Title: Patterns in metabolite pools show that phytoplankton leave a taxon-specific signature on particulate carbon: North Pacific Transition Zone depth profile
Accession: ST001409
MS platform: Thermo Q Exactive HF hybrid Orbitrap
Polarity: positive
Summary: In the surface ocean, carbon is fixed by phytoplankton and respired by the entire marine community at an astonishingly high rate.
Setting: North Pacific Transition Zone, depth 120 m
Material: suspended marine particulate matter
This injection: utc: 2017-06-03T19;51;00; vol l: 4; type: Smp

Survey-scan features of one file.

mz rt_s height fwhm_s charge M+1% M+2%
130.050 746 4.7e5 9 1 8 -
252.083 746 2.4e5 7 - - -
90.092 747 5.5e5 21 - - -
372.190 749 3.4e5 10 - - -
418.160 751 3.8e5 10 1 15 14
201.039 752 4.3e5 201 - - -
166.071 752 4.0e5 204 - - -
126.066 752 3.6e5 9 - - -
181.031 754 4.2e6 201 - - -
313.000 754 1.2e6 201 - - -
61.040 755 1.1e6 26 - - -
175.083 755 3.3e5 10 - - -
90.092 757 5.5e5 37 - - -
99.056 767 3.2e5 17 - - -
126.066 771 3.6e5 52 - - -
200.042 772 3.6e5 202 - - -
111.056 772 2.4e5 12 - - -
74.097 774 9.7e5 214 - - -
111.056 777 2.7e5 81 - - -
437.997 777 2.6e5 200 - - -
165.071 781 7.2e5 80 - - -
61.040 785 1.0e6 22 - - -
312.040 791 3.7e5 100 - - -
227.081 792 6.8e5 6 1 12 15
90.092 792 5.6e5 6 - - -
84.081 793 6.2e5 26 - - -
90.092 800 5.0e5 11 - - -
123.040 809 2.9e7 204 - - -
88.076 809 3.2e5 8 - - -
168.044 814 2.4e5 191 - - -
90.092 817 5.3e5 15 - - -
62.061 824 9.7e6 100 1 3 -
114.092 825 4.3e5 42 - - -
88.076 825 3.6e5 33 - - -
226.021 826 2.2e5 201 - - -
99.056 828 2.9e5 240 - - -
314.001 830 3.7e5 201 - - -
165.064 830 2.9e5 196 - - -
126.066 835 3.5e5 40 - - -
97.992 838 6.8e5 202 - - -
269.010 841 5.2e5 201 - - -
104.071 845 3.0e5 8 - - -
164.067 846 3.7e7 204 1 10 15
141.051 846 5.3e6 203 - - -
225.021 846 9.0e5 201 - - -
143.048 846 7.9e5 204 - - -
64.016 848 3.2e5 46 - - -
180.044 850 6.2e5 203 - - -
139.018 851 2.4e6 203 - - -
90.092 851 5.4e5 52 - - -
126.066 852 3.0e5 11 - - -
61.040 853 1.1e6 56 - - -
82.014 853 8.2e5 125 - - -
100.025 853 3.3e5 158 1 14 -
104.071 853 3.2e5 9 1 11 -
125.045 855 2.4e5 202 - - -
88.076 857 3.5e5 191 - - -
241.019 857 2.9e5 200 - - -
138.027 857 2.6e5 204 - - -
61.040 860 8.9e5 7 - - -
165.071 861 7.5e5 12 - - -
199.041 862 1.5e6 200 - - -
197.008 862 6.2e5 201 - - -
126.066 862 3.2e5 7 1 8 -
111.056 862 2.5e5 8 - - -
61.040 864 9.5e5 4 - - -
125.038 865 4.1e6 204 1 5 -
124.041 865 3.7e6 204 - - -
124.044 865 1.2e6 204 - - -
142.052 865 7.0e5 203 1 10 -
166.046 866 1.7e6 194 - - -
353.936 868 2.5e6 166 - - -
61.040 868 9.1e5 5 - - -
348.967 868 5.8e5 4 1 31 31
144.982 869 1.3e7 621 1 5 45
116.144 870 1.7e6 9 1 8 -
130.159 871 2.7e5 10 - - -
575.977 875 8.2e5 20 1 6 22
292.942 875 4.8e5 47 - - -
880.488 875 3.6e5 14 1 73 29
650.500 875 3.1e5 12 1 39 -
178.123 875 2.9e5 14 - - -
407.936 875 2.8e5 39 - - -
448.899 875 2.5e5 34 - - -
115.557 875 2.4e5 32 - - -
134.027 875 2.3e5 28 - - -
814.901 875 2.2e5 27 - - -
133.028 875 2.8e7 32 - - -
248.022 875 2.0e7 28 1 0 9
465.926 875 1.2e7 33 1 16 30
391.958 875 1.0e7 39 1 17 26
363.015 875 8.4e6 26 - - -
593.003 875 7.7e6 25 1 8 23
478.009 875 6.8e6 25 1 6 17
317.991 875 5.9e6 46 1 17 -
276.964 875 5.6e6 49 - - -
580.920 875 5.6e6 32 1 20 37
707.997 875 5.1e6 23 1 12 29
695.914 875 4.8e6 28 1 20 43
230.995 875 4.3e6 27 - - -
350.932 875 2.4e6 41 - - -
810.907 875 2.1e6 27 1 22 49
822.991 875 1.9e6 21 1 25 30
135.024 875 1.3e6 31 - - -
294.975 875 1.1e6 41 1 14 21
365.011 875 1.1e6 25 - - -
368.942 875 7.0e5 37 - - -
352.928 875 6.0e5 39 - - -
460.983 875 5.4e5 23 - - -
367.959 875 5.3e5 36 1 17 30
765.494 875 5.1e5 12 1 51 27
481.903 875 4.8e5 32 - - -
333.968 875 4.6e5 44 - - -
511.895 875 4.6e5 45 1 42 -
496.866 875 4.5e5 40 1 23 -
232.991 875 4.4e5 24 - - -
94.547 875 4.2e5 50 - - -
699.907 875 4.0e5 26 1 13 -
249.020 875 3.8e5 28 - - -
596.897 875 3.4e5 32 - - -
495.869 875 3.3e5 40 - - -
364.013 875 3.2e5 23 - - -
700.856 875 3.1e5 37 - - -
584.913 875 3.0e5 31 1 12 12
395.950 875 2.7e5 37 - - -
345.989 875 2.5e5 25 - - -
135.032 875 2.3e5 31 - - -
711.892 875 2.3e5 26 - - -
609.863 879 3.0e5 33 1 33 -
535.895 879 2.5e5 36 - - -
513.893 879 2.3e5 46 - - -
494.869 880 9.5e5 39 - - -
366.909 880 4.2e5 38 - - -
319.988 881 1.2e6 46 - - -
95.044 881 8.0e5 17 - - -
293.991 882 4.4e5 41 1 16 -
351.932 882 3.9e5 39 - - -
277.965 883 8.4e5 48 - - -
469.918 883 4.4e5 32 1 9 -
468.922 883 4.3e5 35 - - -
278.961 884 1.2e6 49 - - -
147.984 885 2.8e5 600 - - -
420.901 886 8.6e5 53 - - -
204.995 887 8.0e5 61 - - -
223.005 887 2.5e5 58 - - -
250.988 888 7.2e6 84 - - -
124.087 888 6.5e5 191 - - -
422.898 888 3.4e5 52 - - -
265.003 889 8.3e5 62 - - -
90.092 890 4.8e5 20 - - -
244.024 891 1.6e7 62 - - -
246.021 891 2.7e6 62 - - -
84.081 891 5.7e5 94 - - -
84.064 891 3.3e5 134 - - -
461.928 892 3.6e5 47 1 35 -
95.044 893 6.8e5 56 - - -
132.102 894 3.1e5 247 - - -
245.025 894 2.2e6 61 - - -
90.092 896 4.4e5 15 - - -
292.014 898 4.6e5 70 - - -
161.970 898 2.4e5 62 - - -
221.008 899 1.4e6 60 - - -
130.967 899 3.3e5 71 - - -
421.902 899 2.9e5 51 - - -
246.028 900 2.4e5 60 - - -
97.992 907 3.5e5 6 - - -
218.975 908 2.8e5 64 - - -
355.934 912 1.1e6 87 - - -
260.001 912 9.6e5 61 - - -
202.997 912 5.0e6 64 1 12 1
233.915 912 1.3e6 517 - - -
97.992 912 4.2e5 5 - - -
119.090 912 3.9e5 143 - - -
363.960 912 2.5e5 51 - - -
384.934 913 6.4e5 44 1 34 38
268.014 914 7.5e5 86 - - -
338.342 914 3.9e5 106 - - -
61.040 922 1.1e6 68 - - -
284.004 922 6.9e5 60 1 28 32
348.967 922 6.3e5 55 - - -
126.066 922 3.4e5 56 - - -
282.279 922 3.2e5 117 - - -
235.913 923 1.2e6 520 - - -
312.040 923 2.4e5 20 - - -
104.071 924 3.4e5 7 - - -
62.061 925 4.5e6 424 - - -
90.092 926 4.9e5 21 - - -
119.090 927 3.5e5 83 - - -
141.006 927 2.5e5 123 - - -
182.032 929 1.8e6 231 1 10 42
111.056 929 2.5e5 100 - - -
84.081 931 3.8e5 5 - - -
104.071 939 2.9e5 10 - - -
84.081 946 4.1e5 25 - - -
130.967 952 3.1e5 17 - - -
166.046 953 1.5e6 113 - - -
116.144 961 5.9e5 441 - - -
95.044 961 5.4e5 71 - - -
104.071 962 2.9e5 22 - - -
61.040 967 1.0e6 11 - - -
165.064 968 2.2e5 59 - - -
126.066 969 2.7e5 14 - - -
130.967 970 2.8e5 12 - - -
61.040 974 1.1e6 41 - - -
130.967 974 3.3e5 35 - - -
112.087 977 5.6e5 115 - - -
179.054 977 4.0e5 326 - - -
104.071 977 2.8e5 17 - - -
101.071 977 2.6e5 264 - - -
164.067 978 3.5e7 415 1 10 15
192.062 978 6.4e5 401 1 14 -
84.081 981 4.7e5 36 - - -
84.064 981 2.8e5 38 - - -
126.066 984 2.7e5 19 - - -
90.092 1011 4.9e5 90 - - -
84.081 1011 4.1e5 19 - - -
64.016 1011 2.2e5 115 - - -
165.064 1014 2.5e5 84 - - -
126.066 1018 2.1e5 5 - - -
84.081 1021 4.1e5 107 1 8 -
111.056 1028 2.3e5 58 - - -
95.044 1031 5.3e5 51 - - -
114.092 1034 4.8e5 179 - - -
104.071 1034 3.0e5 71 - - -
118.065 1034 2.7e5 378 - - -
126.066 1034 2.6e5 20 - - -
112.087 1035 5.5e5 150 - - -
90.092 1038 4.3e5 5 - - -
90.092 1041 4.2e5 5 - - -
88.076 1042 3.0e5 9 - - -
165.070 1059 6.8e5 11 - - -
82.014 1069 8.9e5 172 - - -
175.119 1072 4.7e5 22 1 7 -
118.065 1080 2.8e5 69 - - -
90.092 1081 4.8e5 39 1 6 -
95.044 1083 5.0e5 32 - - -
114.092 1083 4.8e5 122 - - -
126.066 1083 2.9e5 33 - - -
165.071 1084 6.1e5 33 - - -
104.071 1084 2.7e5 39 - - -
132.102 1084 2.7e5 250 - - -
90.092 1085 4.4e5 5 - - -
119.090 1085 3.5e5 77 - - -
111.056 1085 2.3e5 236 - - -
88.076 1086 3.4e5 45 - - -
90.092 1092 4.7e5 18 - - -
119.090 1093 3.3e5 3 - - -
126.066 1095 2.2e5 5 - - -
166.046 1103 1.8e6 133 - - -
126.066 1103 2.7e5 76 - - -
102.128 1104 7.8e5 419 - - -
104.071 1104 2.7e5 22 - - -
82.014 1110 9.1e5 106 - - -
104.071 1120 2.7e5 13 - - -
114.559 1123 6.7e5 124 - - -
84.081 1123 3.6e5 5 1 7 -
90.092 1125 5.0e5 24 - - -
165.064 1131 2.4e5 43 - - -
119.090 1137 3.9e5 128 - - -
165.071 1138 6.0e5 68 - - -
95.044 1139 5.3e5 109 - - -
104.071 1139 2.8e5 100 - - -
103.956 1140 2.5e5 447 - - -
90.092 1147 4.5e5 19 1 7 -
90.092 1155 4.8e5 48 - - -
166.046 1160 1.7e6 34 1 2 -
88.076 1163 3.7e5 108 - - -
60.056 1165 2.4e5 44 - - -
165.064 1171 2.3e5 17 - - -
199.041 1175 1.5e6 393 - - -
201.039 1175 4.2e5 392 - - -
84.081 1175 3.1e5 26 - - -
166.046 1191 1.8e6 66 - - -
112.087 1191 4.1e5 15 - - -
60.056 1192 2.5e5 58 - - -
61.040 1199 1.3e6 309 - - -
237.911 1203 2.9e5 516 - - -
112.087 1206 4.2e5 78 - - -
119.090 1232 3.7e5 25 - - -
114.559 1233 5.1e5 10 - - -
90.092 1233 5.1e5 55 - - -
118.065 1234 2.7e5 51 - - -
103.956 1239 2.2e5 97 - - -
165.071 1247 5.2e5 8 - - -
119.090 1251 3.5e5 19 - - -
118.065 1253 2.9e5 11 - - -
104.071 1253 2.6e5 53 - - -
114.559 1263 5.8e5 66 - - -
64.016 1263 2.6e5 234 - - -
90.092 1267 5.1e5 61 - - -
165.064 1268 2.2e5 25 - - -
74.097 1277 1.2e6 437 - - -
118.065 1277 3.0e5 36 - - -
104.071 1282 2.4e5 11 - - -
112.087 1288 3.8e5 9 - - -
132.965 1288 2.3e5 247 - - -
88.076 1289 3.4e5 104 - - -
130.967 1308 4.7e5 252 - - -
114.559 1316 5.2e5 14 - - -
